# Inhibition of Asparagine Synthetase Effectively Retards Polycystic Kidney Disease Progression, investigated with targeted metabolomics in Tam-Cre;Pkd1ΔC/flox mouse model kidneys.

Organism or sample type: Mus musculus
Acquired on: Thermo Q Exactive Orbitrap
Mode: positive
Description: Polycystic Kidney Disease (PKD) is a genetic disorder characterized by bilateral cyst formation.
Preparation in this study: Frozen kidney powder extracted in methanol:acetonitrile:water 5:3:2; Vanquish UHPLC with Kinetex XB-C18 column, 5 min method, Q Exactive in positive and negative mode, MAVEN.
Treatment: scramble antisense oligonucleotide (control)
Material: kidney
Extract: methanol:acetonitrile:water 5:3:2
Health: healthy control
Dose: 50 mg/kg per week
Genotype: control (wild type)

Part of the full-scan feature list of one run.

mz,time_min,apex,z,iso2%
103.087,2.06,1.4e5,-,-
322.186,2.06,1.0e5,-,-
302.305,2.06,9.1e5,1,-
84.510,2.06,2.2e5,-,-
318.300,2.06,2.1e5,-,-
213.142,2.06,2.0e5,-,-
544.340,2.06,2.0e5,-,-
87.064,2.06,2.0e5,-,-
732.610,2.06,1.2e5,-,-
785.653,2.06,1.0e5,-,-
466.329,2.06,7.7e4,-,-
414.321,2.07,2.1e5,-,-
344.289,2.07,1.5e5,-,-
356.262,2.07,1.4e5,-,-
199.169,2.07,1.2e5,-,-
815.700,2.07,1.1e5,-,-
89.843,2.07,1.0e5,-,-
464.337,2.07,1.0e5,-,-
606.413,2.07,9.1e4,-,-
341.262,2.07,8.3e4,-,-
396.311,2.07,1.7e6,1,-
329.316,2.07,1.1e6,1,-
258.279,2.07,3.6e5,-,-
431.756,2.07,2.2e5,-,-
155.107,2.07,1.0e5,-,-
225.196,2.07,8.3e4,-,-
112.018,2.07,1.1e6,-,-
211.133,2.07,2.9e5,-,-
608.392,2.07,2.2e5,1,-
149.023,2.07,2.1e5,-,-
110.023,2.07,1.0e5,-,-
223.096,2.07,9.7e4,-,-
361.201,2.07,8.6e4,-,-
81.731,2.07,8.5e4,-,-
652.419,2.08,1.1e5,-,-
668.427,2.08,8.6e4,-,-
290.284,2.08,2.8e5,-,-
214.253,2.08,2.1e5,-,-
343.188,2.08,1.7e5,-,-
136.022,2.08,1.4e5,-,-
446.327,2.09,8.2e5,1,-
69.070,2.09,7.7e5,-,-
143.143,2.09,2.8e5,-,-
180.138,2.09,2.4e5,-,-
272.222,2.09,1.9e5,-,-
211.169,2.09,1.5e5,-,-
671.425,2.09,1.4e5,2,-
718.575,2.09,1.3e5,-,-
654.414,2.09,1.3e5,2,-
193.159,2.09,1.2e5,-,-
655.421,2.09,1.2e5,-,-
667.415,2.09,1.2e5,-,-
596.265,2.09,1.1e5,-,-
726.536,2.09,1.1e5,-,-
534.296,2.09,1.1e5,-,-
536.344,2.09,1.1e5,-,-
105.091,2.09,9.8e4,-,-
626.917,2.09,9.6e4,2,-
87.081,2.09,8.3e4,-,-
518.322,2.09,2.4e6,1,4
300.290,2.09,1.8e6,1,-
113.071,2.09,1.2e6,-,-
316.660,2.09,1.0e6,2,-
523.300,2.09,9.3e5,2,-
416.337,2.09,7.7e5,1,-
282.279,2.09,4.0e5,-,-
250.178,2.09,1.8e5,-,-
500.379,2.09,1.7e5,1,-
680.430,2.09,1.4e5,-,-
175.148,2.09,7.7e4,-,-
422.326,2.10,1.0e6,1,-
270.316,2.10,3.1e5,-,-
275.633,2.10,2.5e5,-,-
537.315,2.10,2.4e5,2,-
295.149,2.10,2.3e5,-,-
317.660,2.10,2.3e5,-,-
676.418,2.10,2.1e5,1,58
318.279,2.10,1.1e5,-,-
315.662,2.10,1.1e5,-,-
770.966,2.10,1.0e5,-,-
213.146,2.10,8.8e5,-,-
191.164,2.10,3.9e5,-,-
255.159,2.10,3.0e5,-,-
540.366,2.10,1.6e5,-,-
811.668,2.10,1.6e5,-,-
340.258,2.10,1.1e5,-,-
387.180,2.11,1.7e6,1,-
404.207,2.11,6.6e5,1,-
223.064,2.11,5.3e5,-,-
409.162,2.11,1.8e5,-,-
821.625,2.11,1.3e5,-,-
674.439,2.11,9.4e4,-,-
601.374,2.11,9.0e4,-,-
121.064,2.11,8.9e4,-,-
482.324,2.11,1.8e6,1,5
310.162,2.11,9.8e5,2,-
272.258,2.11,6.4e5,1,-
99.014,2.11,2.8e5,-,-
89.843,2.11,1.0e5,-,-
224.063,2.11,9.0e4,-,-
